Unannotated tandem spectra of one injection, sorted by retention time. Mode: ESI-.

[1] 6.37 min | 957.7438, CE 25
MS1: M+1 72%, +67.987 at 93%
908.0876 <7> 889.7616 <39> 845.9664 <7> 651.4892 <100> 465.9345 <6> 440.2019 <7> 437.2493 <7> 196.8189 <7>

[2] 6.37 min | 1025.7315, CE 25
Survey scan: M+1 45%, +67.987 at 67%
889.7579 <30> 719.4781 <11> 651.4906 <100> 533.1301 <10> 413.2235 <37> 252.2516 <7> 223.2370 <8> 214.9975 <14>

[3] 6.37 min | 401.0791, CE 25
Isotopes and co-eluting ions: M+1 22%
357.0901 <52> 331.1096 <92> 313.1002 <45> 180.9720 <19> 176.9141 <18> 112.9849 <100> 101.9236 <14> 77.9083 <20>

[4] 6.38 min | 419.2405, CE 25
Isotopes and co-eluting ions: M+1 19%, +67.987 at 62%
419.2404 <100> 375.1782 <16> 351.2526 <66> 351.0135 <10> 333.0032 <8> 331.1110 <9> 283.2653 <36> 213.9874 <17> 174.9557 <11> 112.9849 <54>

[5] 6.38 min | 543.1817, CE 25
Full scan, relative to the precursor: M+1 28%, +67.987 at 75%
543.1815 <78> 413.2236 <70> 301.9452 <9> 174.9559 <100> 146.9606 <11> 113.0136 <6>

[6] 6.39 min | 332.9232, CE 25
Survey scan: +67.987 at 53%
307.0272 <6> 265.1490 <22> 207.7649 <5> 180.9740 <8> 174.9562 <8> 112.9848 <100>

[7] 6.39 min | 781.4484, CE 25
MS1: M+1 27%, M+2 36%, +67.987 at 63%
781.4460 <100> 651.4965 <24> 447.8768 <22> 419.3304 <24> 413.2202 <90> 174.9557 <40> 167.9345 <18> 113.1520 <19>

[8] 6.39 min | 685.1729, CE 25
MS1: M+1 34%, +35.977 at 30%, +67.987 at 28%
413.2243 <100> 242.9445 <36> 174.9554 <84> 108.8572 <17>

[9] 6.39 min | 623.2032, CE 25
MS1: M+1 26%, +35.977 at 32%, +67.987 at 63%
351.2534 <76> 248.9026 <28> 217.9287 <26> 197.2429 <28> 150.8405 <24> 112.9850 <100>

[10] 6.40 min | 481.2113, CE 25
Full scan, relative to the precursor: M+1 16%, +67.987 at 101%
413.2231 <100> 344.8989 <3> 174.9559 <35> 146.9603 <6> 112.0754 <3>

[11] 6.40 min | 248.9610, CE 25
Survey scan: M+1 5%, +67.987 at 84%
180.9722 <3> 180.9234 <5> 180.9118 <7> 112.9849 <100>

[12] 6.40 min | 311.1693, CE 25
311.1699 <11> 242.9440 <4> 223.0395 <2> 174.9558 <100> 146.9608 <8>

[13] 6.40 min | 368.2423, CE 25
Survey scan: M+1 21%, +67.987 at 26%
368.2417 <21> 301.9461 <16> 232.9169 <19> 187.9427 <14> 179.8605 <11> 179.0717 <12> 174.9561 <40> 164.9271 <100> 101.8560 <12> 89.1244 <11>

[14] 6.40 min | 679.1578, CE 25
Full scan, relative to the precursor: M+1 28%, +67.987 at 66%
543.1841 <100> 413.2288 <18> 368.8780 <14> 329.3859 <14> 314.2445 <14> 304.9165 <23> 291.1691 <14> 216.2177 <18> 174.9560 <25> 76.8855 <12>

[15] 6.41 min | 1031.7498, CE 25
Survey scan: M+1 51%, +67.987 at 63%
870.8242 <34> 826.7014 <36> 589.5250 <43> 351.2533 <100> 283.2659 <47>

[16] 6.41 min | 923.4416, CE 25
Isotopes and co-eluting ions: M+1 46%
726.2776 <37> 651.4868 <45> 576.5375 <29> 533.8628 <32> 508.9444 <29> 481.2123 <38> 413.2225 <100> 174.9558 <42> 151.1252 <28> 91.0026 <31>

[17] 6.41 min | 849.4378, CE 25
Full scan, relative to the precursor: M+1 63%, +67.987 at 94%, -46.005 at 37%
785.8021 <57> 781.4520 <100> 692.8811 <64> 543.1810 <90> 462.3286 <64> 413.2213 <96> 217.9167 <64>

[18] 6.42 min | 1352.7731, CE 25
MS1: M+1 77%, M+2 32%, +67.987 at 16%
1352.7665 <33> 580.5706 <9> 371.7366 <9> 290.0892 <100> 213.9735 <10> 213.9536 <19> 143.0347 <9> 101.0236 <15> 89.0234 <12> 87.0079 <46>

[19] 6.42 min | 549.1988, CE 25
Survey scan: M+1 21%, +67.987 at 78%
547.2158 <7> 531.3123 <6> 519.2434 <6> 481.2114 <9> 413.2233 <100> 346.1501 <6> 340.1505 <7> 242.9422 <12> 174.9557 <54> 139.8391 <6>

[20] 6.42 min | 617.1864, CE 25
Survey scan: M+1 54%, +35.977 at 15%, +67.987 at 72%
413.2229 <100> 242.9433 <17> 174.9558 <68> 88.9684 <7> 83.0920 <7>

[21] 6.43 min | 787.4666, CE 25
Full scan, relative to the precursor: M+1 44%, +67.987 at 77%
704.8190 <17> 651.4884 <63> 578.0562 <17> 502.4311 <17> 413.2252 <100> 394.0325 <14> 382.7063 <16> 301.9454 <29> 213.7926 <52> 174.9567 <18>

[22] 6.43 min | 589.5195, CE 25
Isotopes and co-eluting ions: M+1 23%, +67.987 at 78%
589.5202 <43> 283.2650 <100> 280.7579 <11> 274.9413 <14> 168.9007 <13> 112.9846 <12>

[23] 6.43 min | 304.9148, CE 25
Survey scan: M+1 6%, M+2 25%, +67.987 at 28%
304.9149 <4> 174.9558 <100> 146.9607 <16>

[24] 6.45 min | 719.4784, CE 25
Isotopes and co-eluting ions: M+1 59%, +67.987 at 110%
716.7952 <40> 659.5123 <61> 651.4915 <100> 461.2473 <45> 413.2234 <61> 360.1536 <38> 304.9111 <42> 112.9845 <40> 78.9986 <36> 78.0403 <35>

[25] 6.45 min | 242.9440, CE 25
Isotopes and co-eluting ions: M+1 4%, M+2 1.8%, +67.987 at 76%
174.9558 <100> 146.9607 <25>

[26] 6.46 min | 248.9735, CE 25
248.9739 <75> 180.9729 <3> 180.9239 <4> 180.9121 <10> 112.9849 <100>

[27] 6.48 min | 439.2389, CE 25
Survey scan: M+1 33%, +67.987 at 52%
439.2390 <100> 419.4942 <3> 411.2422 <5> 409.2330 <5> 235.9270 <5> 234.9130 <5> 218.9484 <4> 214.7747 <8> 174.9555 <6> 166.9241 <5>

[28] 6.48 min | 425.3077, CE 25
425.3088 <100> 288.9375 <52> 217.1428 <9> 214.8861 <23> 205.1610 <15> 174.9556 <58> 171.2213 <12> 158.9786 <16> 112.9846 <24> 85.9085 <11>

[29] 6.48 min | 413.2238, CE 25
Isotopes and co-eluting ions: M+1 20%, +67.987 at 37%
413.2248 <100> 276.9206 <13> 267.0280 <7> 214.9565 <7> 214.1975 <20> 208.9133 <10> 201.8147 <6> 172.0806 <7> 117.0817 <6> 113.9258 <6>

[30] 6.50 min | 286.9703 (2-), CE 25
218.9825 <100> 218.9507 <19> 190.9889 <9> 174.9550 <16> 172.9771 <13> 156.8950 <10> 150.9469 <13> 122.0889 <8> 112.9846 <18> 111.2429 <8>

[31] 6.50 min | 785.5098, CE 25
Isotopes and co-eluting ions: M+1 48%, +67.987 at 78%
644.3317 <9> 419.9332 <9> 419.8669 <10> 332.8268 <9> 321.1300 <9> 282.9563 <8> 244.9989 <10> 217.2317 <9> 125.9001 <9> 112.9849 <100>

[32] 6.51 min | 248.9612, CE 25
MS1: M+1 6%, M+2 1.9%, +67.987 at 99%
180.9725 <3> 180.9237 <5> 180.9121 <10> 112.9849 <100>

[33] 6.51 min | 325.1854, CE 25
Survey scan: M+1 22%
325.1841 <100> 213.9646 <6> 213.9431 <7> 189.0082 <30> 188.9490 <4> 174.9554 <5> 146.9599 <5> 128.1136 <3> 126.9043 <6> 104.9527 <6>

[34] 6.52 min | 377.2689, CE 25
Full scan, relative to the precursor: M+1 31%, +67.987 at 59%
377.2689 <45> 309.2807 <100> 240.9293 <9> 174.9553 <9> 112.9852 <14> 104.9529 <44>

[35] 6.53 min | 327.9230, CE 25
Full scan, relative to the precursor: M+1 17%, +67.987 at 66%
284.0576 <7> 281.8539 <7> 240.0678 <8> 191.9462 <100> 175.9584 <7> 174.9560 <11> 95.0182 <6>

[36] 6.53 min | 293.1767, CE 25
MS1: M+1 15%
293.1797 <63> 236.1058 <100> 224.9402 <17> 221.1550 <86> 157.0113 <96> 156.9992 <19> 156.8959 <21> 112.9844 <16> 89.0236 <98>

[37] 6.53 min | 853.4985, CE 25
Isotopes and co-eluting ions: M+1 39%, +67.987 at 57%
215.9322 <17> 215.9112 <15> 161.2536 <11> 159.3737 <11> 112.9850 <100> 88.3998 <11> 75.6467 <11>

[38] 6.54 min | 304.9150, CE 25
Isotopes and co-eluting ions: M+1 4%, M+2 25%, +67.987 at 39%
304.9149 <4> 174.9558 <100> 146.9607 <17>

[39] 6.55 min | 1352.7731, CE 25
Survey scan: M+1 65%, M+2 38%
1352.7750 <25> 290.0896 <100> 240.8336 <17> 214.1979 <17> 87.0076 <23>

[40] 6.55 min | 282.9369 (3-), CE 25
257.2709 <10> 215.6879 <22> 214.9493 <32> 174.9562 <16> 156.6938 <11> 152.9779 <18> 146.9828 <14> 146.9609 <100> 118.7420 <10> 107.4917 <11>

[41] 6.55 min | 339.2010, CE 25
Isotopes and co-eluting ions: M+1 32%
339.2007 <100> 288.9007 <6> 243.9143 <4> 238.1664 <5> 214.0563 <10> 214.0356 <5> 203.9613 <4> 202.9651 <4> 93.9575 <4>

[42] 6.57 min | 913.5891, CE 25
913.5881 <100> 680.0060 <10> 605.3945 <13> 303.8777 <8> 184.0087 <10> 169.8919 <9> 169.8758 <9> 144.1514 <10>

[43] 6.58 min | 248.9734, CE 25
248.9738 <70> 180.9734 <3> 180.9236 <5> 180.9120 <8> 112.9848 <100>

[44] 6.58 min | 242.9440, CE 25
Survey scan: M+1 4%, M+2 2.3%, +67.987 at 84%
174.9558 <100> 146.9607 <27>

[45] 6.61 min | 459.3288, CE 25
459.3287 <100> 262.0991 <4> 254.9227 <6> 217.9101 <5> 210.9773 <4> 174.9552 <5> 119.9470 <4> 102.9565 <4>

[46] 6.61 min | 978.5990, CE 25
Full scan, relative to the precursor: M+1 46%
724.0421 <94> 463.1947 <80> 262.7965 <86> 236.0974 <82> 227.2162 <86> 112.9850 <100>

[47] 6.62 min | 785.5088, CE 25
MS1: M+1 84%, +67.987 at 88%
782.9946 <12> 717.4803 <19> 253.2185 <27> 184.7912 <11> 175.2261 <13> 112.9848 <100> 86.9261 <11> 77.0058 <11>

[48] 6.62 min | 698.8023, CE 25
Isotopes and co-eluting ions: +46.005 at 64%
162.8595 <62> 117.4666 <60> 113.5966 <62> 112.9848 <100> 111.3392 <60> 103.0894 <63> 78.8177 <61>

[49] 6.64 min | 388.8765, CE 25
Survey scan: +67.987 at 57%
252.9124 <30> 184.9511 <21> 174.9566 <100> 148.9949 <16>

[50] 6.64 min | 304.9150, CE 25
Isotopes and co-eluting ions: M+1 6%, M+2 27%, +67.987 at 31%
304.9147 <3> 174.9558 <100> 146.9607 <17>

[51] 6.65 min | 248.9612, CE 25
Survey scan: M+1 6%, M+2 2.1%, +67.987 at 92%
180.9727 <3> 180.9239 <5> 180.9120 <9> 112.9849 <100>

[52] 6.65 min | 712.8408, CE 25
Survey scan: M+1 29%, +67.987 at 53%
548.5792 <11> 372.9062 <20> 304.9146 <100> 174.9555 <14> 112.9849 <20>

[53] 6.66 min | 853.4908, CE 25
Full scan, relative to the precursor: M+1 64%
429.2019 <26> 407.9150 <26> 312.3827 <26> 172.9421 <23> 112.9848 <100>

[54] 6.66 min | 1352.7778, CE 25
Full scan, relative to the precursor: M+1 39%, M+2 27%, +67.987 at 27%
1352.7863 <49> 1117.4758 <40> 632.7694 <41> 354.3541 <44> 290.0891 <100> 87.0079 <50> 83.9975 <31>

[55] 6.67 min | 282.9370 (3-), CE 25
761.9349 <11> 713.5724 <12> 419.5953 <12> 214.9498 <26> 214.7713 <24> 174.9552 <11> 152.9783 <11> 146.9820 <13> 146.9608 <100> 112.2895 <11>

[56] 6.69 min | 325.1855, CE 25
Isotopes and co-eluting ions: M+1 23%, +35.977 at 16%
325.1844 <100> 279.8579 <4> 194.2049 <3> 189.0077 <32> 174.9560 <8> 146.9608 <5> 126.9046 <6> 95.0219 <3>

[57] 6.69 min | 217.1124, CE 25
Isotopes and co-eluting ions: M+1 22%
217.1132 <21> 214.8931 <15> 175.0653 <100> 159.8593 <21> 148.9571 <37> 148.9486 <28> 146.9607 <33> 133.0180 <19> 127.8699 <21> 115.9202 <16>

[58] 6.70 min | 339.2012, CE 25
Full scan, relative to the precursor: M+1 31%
339.2007 <100> 328.7566 <5> 203.9369 <7> 202.9646 <5> 186.9288 <6> 134.9760 <7>

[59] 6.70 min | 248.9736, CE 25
248.9739 <78> 180.9720 <2> 180.9237 <4> 180.9122 <10> 112.9849 <100>

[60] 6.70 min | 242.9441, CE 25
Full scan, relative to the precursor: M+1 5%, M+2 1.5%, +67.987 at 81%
174.9558 <100> 146.9607 <27>

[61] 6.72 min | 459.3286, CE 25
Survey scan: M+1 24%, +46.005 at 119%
459.3290 <100> 272.7656 <3> 254.9201 <10> 174.9558 <5> 102.9558 <8> 91.0388 <4> 82.1154 <3>

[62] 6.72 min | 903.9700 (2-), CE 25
1089.2629 <7> 903.9667 <100> 415.8815 <8> 291.0915 <12> 290.0889 <96> 202.8204 <8> 168.0659 <9> 142.0504 <14> 113.0250 <7> 87.0080 <55>

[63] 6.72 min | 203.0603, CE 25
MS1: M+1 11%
203.0603 <23> 201.0443 <4> 184.9503 <2> 175.0650 <2> 161.0129 <100> 158.9978 <4> 156.9990 <6> 146.9610 <2> 118.9655 <10> 114.9379 <7>

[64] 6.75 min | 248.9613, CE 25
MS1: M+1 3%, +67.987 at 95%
180.9724 <3> 180.9123 <10> 112.9849 <100>

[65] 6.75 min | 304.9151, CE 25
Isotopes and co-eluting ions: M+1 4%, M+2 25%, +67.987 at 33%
304.9153 <4> 174.9559 <100> 146.9608 <16>

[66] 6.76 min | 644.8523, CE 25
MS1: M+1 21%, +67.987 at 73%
637.4384 <7> 419.9631 <7> 372.9030 <13> 325.9725 <7> 304.9151 <100> 261.0415 <7> 213.9577 <20> 213.9370 <8> 174.9561 <17>

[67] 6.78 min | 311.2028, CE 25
311.2043 <3> 242.9441 <4> 174.9558 <100> 146.9606 <10>

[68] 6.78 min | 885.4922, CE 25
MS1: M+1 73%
817.4953 <43> 625.1458 <40> 507.6945 <39> 370.1129 <43> 327.2328 <53> 314.7940 <46> 279.2331 <100> 119.0516 <41> 112.9850 <81> 100.9198 <48>

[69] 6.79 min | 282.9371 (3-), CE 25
301.9474 <8> 214.9488 <30> 174.9554 <12> 152.9779 <18> 146.9822 <16> 146.9606 <100> 113.7823 <9>

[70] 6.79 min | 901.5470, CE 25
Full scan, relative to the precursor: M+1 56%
901.5422 <100> 623.2213 <24> 562.1581 <24> 530.0949 <27> 518.0739 <29> 415.7288 <28> 343.0004 <24> 241.0123 <34> 223.8056 <28> 214.9877 <57>

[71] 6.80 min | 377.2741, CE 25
354.9132 <22> 308.9100 <29> 298.8586 <23> 240.9307 <41> 231.9771 <23> 227.8938 <25> 207.9714 <21> 174.9563 <36> 104.9531 <100>

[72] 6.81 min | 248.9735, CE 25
248.9739 <76> 180.9731 <3> 180.9236 <4> 180.9122 <9> 112.9849 <100>

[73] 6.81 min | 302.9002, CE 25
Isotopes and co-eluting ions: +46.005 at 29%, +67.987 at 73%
188.4856 <7> 174.9552 <19> 166.9237 <100> 76.9743 <7>

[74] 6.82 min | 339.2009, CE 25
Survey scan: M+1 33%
339.2001 <100> 288.9035 <7> 211.1092 <5> 202.9644 <5> 202.9026 <6> 186.9297 <5> 134.9764 <8> 117.9673 <5>

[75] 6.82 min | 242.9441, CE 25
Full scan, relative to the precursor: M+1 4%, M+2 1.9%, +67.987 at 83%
174.9558 <100> 146.9607 <27>

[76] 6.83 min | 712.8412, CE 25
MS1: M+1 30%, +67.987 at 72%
555.2463 <12> 372.9023 <25> 304.9145 <100> 213.9863 <19> 102.9563 <12>

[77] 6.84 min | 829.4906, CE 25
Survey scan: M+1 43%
829.4977 <100> 821.1105 <21> 470.2610 <20> 363.1966 <26> 303.2342 <43> 241.0108 <37> 227.2017 <36> 217.9170 <21> 112.9853 <23> 112.8956 <23>

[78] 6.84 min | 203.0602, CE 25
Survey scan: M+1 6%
203.0603 <26> 201.0446 <3> 161.0128 <100> 158.9975 <4> 156.9992 <8> 118.9657 <9> 114.9383 <6>

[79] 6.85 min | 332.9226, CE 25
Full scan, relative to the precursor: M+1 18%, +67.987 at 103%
307.0240 <6> 265.1484 <24> 196.8860 <7> 180.9727 <8> 174.9560 <8> 112.9849 <100>

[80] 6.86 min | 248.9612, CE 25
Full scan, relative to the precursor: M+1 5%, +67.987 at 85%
180.9725 <3> 180.9238 <4> 180.9124 <10> 112.9849 <100>

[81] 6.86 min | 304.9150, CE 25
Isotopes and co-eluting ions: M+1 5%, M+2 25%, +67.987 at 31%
304.9143 <4> 174.9558 <100> 146.9608 <17>

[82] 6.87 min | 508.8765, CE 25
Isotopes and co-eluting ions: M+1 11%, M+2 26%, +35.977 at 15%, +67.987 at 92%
304.9152 <100> 304.8766 <7> 213.8128 <10> 182.0872 <3> 174.9561 <40>

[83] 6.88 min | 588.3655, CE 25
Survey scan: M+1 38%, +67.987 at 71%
520.4601 <7> 520.3785 <100> 316.8896 <13> 248.9616 <18> 248.9043 <6> 186.0455 <7> 180.9735 <18> 123.9998 <6> 112.9851 <34> 99.9453 <6>

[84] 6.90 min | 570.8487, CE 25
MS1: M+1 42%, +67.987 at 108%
542.2307 <13> 434.8742 <41> 419.2887 <15> 366.8988 <16> 335.6579 <15> 304.9140 <100> 174.9562 <40>

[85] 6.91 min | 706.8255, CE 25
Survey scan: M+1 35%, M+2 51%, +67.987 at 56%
434.8787 <63> 304.9144 <100> 127.7953 <28> 112.9847 <45> 80.6379 <26> 75.8432 <27>

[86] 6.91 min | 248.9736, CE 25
248.9740 <88> 180.9727 <2> 180.9239 <4> 180.9123 <9> 112.9849 <100>

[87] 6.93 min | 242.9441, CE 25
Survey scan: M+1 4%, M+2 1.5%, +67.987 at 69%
174.9559 <100> 146.9607 <27>

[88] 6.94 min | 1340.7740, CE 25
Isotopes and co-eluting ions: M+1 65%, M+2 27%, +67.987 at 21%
1340.7684 <38> 290.0895 <100> 214.1440 <17> 214.1199 <13> 142.0502 <11> 119.0340 <9> 113.0236 <10> 101.0238 <9> 100.0397 <10> 87.0079 <50>

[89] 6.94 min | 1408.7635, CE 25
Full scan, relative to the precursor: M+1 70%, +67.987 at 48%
858.2544 <60> 625.7357 <48> 290.0908 <100> 216.0748 <77>

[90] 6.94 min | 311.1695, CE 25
311.1698 <10> 242.9441 <4> 174.9558 <100> 146.9608 <8>

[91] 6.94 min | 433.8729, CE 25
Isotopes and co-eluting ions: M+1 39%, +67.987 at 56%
346.9198 <28> 215.7188 <53> 190.2038 <32> 174.9556 <100>

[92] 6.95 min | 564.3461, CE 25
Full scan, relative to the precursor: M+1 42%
564.3460 <100> 267.3087 <3> 190.2194 <3> 167.0772 <3>

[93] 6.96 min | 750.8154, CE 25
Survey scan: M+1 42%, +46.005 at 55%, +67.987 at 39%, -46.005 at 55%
447.2175 <50> 410.8768 <74> 255.2354 <69> 227.2018 <67> 112.9850 <100>

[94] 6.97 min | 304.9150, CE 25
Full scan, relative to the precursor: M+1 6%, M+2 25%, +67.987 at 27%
304.9149 <3> 174.9557 <100> 146.9606 <17>

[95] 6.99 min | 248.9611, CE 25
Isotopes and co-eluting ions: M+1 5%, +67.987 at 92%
180.9730 <2> 180.9241 <3> 180.9122 <9> 112.9848 <100>

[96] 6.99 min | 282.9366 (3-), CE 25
586.4095 <13> 239.0376 <11> 214.9487 <45> 214.7726 <24> 191.8701 <11> 174.9554 <25> 152.9780 <19> 146.9607 <100> 104.1308 <13> 92.1601 <13>

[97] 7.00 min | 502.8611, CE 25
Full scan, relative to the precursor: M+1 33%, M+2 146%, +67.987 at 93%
419.2333 <21> 406.3871 <16> 304.9162 <100> 217.9217 <34> 174.9564 <63> 167.2146 <15> 125.1246 <15> 123.0111 <15>

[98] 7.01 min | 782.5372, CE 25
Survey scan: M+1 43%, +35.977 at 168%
782.5334 <30> 556.2109 <22> 389.3597 <19> 367.9943 <18> 333.1520 <18> 303.2328 <100> 301.9412 <25> 299.2596 <43> 235.9393 <21> 135.9626 <17>

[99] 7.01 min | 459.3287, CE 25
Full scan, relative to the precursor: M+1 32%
459.3287 <100> 346.8023 <4> 344.8963 <5> 322.9059 <5> 254.9210 <7> 174.9569 <7>

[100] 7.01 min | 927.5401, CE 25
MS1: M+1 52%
927.5516 <25> 435.2542 <56> 217.9232 <18> 213.7579 <14> 152.9954 <100> 106.8662 <14>

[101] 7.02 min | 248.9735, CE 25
248.9739 <80> 180.9727 <3> 180.9237 <4> 180.9120 <10> 112.9849 <100>

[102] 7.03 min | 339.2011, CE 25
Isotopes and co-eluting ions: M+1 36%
339.2009 <100> 301.9387 <6> 288.9035 <7> 215.2441 <6> 215.2244 <7> 203.0033 <5> 202.9647 <6> 186.9398 <6> 158.9285 <7> 134.9767 <6>

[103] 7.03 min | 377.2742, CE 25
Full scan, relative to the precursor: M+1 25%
301.9009 <67> 286.0070 <24> 240.9627 <20> 240.9313 <24> 174.9557 <26> 112.9852 <34> 104.9530 <100>

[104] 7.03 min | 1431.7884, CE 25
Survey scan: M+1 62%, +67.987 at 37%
117.5671 <100>

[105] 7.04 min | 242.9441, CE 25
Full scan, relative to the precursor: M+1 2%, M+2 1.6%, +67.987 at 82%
174.9558 <100> 146.9607 <27>

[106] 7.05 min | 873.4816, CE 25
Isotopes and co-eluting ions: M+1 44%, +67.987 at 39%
805.4941 <100> 552.1502 <35> 494.0083 <33> 327.2349 <31> 301.9500 <57> 267.2345 <35> 214.0530 <76> 214.0320 <46> 112.9845 <47> 81.0902 <33>

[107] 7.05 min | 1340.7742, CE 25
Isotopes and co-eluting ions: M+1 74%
290.0899 <42> 278.7885 <42> 214.1306 <100> 202.8641 <34> 169.1982 <31>

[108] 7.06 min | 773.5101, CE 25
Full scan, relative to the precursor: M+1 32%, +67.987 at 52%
645.5048 <8> 643.9772 <6> 292.0337 <5> 169.1908 <5> 165.8244 <5> 112.9850 <100>

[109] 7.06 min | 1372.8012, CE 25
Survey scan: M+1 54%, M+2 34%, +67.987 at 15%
1372.7937 <43> 1317.6973 <39> 1110.3628 <30> 720.5591 <33> 490.7430 <37> 353.1013 <37> 290.0907 <100> 87.0079 <68>

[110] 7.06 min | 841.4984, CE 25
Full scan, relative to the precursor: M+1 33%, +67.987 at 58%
224.1557 <9> 218.1562 <9> 214.2002 <13> 214.1796 <19> 180.9745 <9> 154.9026 <9> 135.8610 <8> 129.9762 <10> 112.9850 <100>

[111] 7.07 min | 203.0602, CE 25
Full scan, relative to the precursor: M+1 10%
203.0604 <25> 201.0450 <3> 184.9502 <3> 175.0650 <2> 161.0129 <100> 158.9975 <5> 156.9979 <6> 118.9653 <10> 114.9380 <7>

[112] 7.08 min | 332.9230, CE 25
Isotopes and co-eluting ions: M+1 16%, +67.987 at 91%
307.0246 <5> 301.9076 <4> 265.1483 <22> 215.8810 <7> 212.7660 <4> 180.9731 <10> 180.9128 <5> 174.9555 <9> 125.8568 <4> 112.9849 <100>

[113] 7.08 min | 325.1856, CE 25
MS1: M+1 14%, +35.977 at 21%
325.1840 <100> 301.9489 <6> 189.0082 <31> 174.9557 <10> 146.9607 <8> 126.9045 <5>

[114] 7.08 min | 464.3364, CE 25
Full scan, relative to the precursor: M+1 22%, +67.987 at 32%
464.3393 <8> 396.3491 <100> 302.8400 <6> 228.2876 <6> 191.9464 <25> 174.9554 <11>

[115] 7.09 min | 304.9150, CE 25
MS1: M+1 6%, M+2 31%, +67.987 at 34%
304.9139 <3> 174.9559 <100> 146.9608 <16>

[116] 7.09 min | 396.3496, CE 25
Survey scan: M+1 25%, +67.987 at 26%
396.3495 <100> 384.8292 <2> 352.3587 <3> 301.9459 <3> 285.2242 <2> 210.2008 <2> 192.9277 <2> 191.9461 <12> 174.9552 <5> 172.1593 <2>

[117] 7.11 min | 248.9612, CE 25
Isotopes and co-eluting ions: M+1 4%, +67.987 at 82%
180.9725 <3> 180.9240 <3> 180.9122 <9> 112.9849 <100>

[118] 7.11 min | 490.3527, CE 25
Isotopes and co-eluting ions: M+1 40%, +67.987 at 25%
490.3537 <11> 422.3653 <100> 410.3672 <3> 301.9097 <5> 286.9376 <5> 213.8033 <9> 200.8085 <3> 136.9661 <3> 122.1558 <3> 120.8607 <3>

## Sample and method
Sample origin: Homo sapiens
MS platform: ABI Sciex 6600 TripleTOF
Genotype: circLARP2 knockout
Strain: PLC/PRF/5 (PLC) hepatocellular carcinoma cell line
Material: Cultured cells
Sample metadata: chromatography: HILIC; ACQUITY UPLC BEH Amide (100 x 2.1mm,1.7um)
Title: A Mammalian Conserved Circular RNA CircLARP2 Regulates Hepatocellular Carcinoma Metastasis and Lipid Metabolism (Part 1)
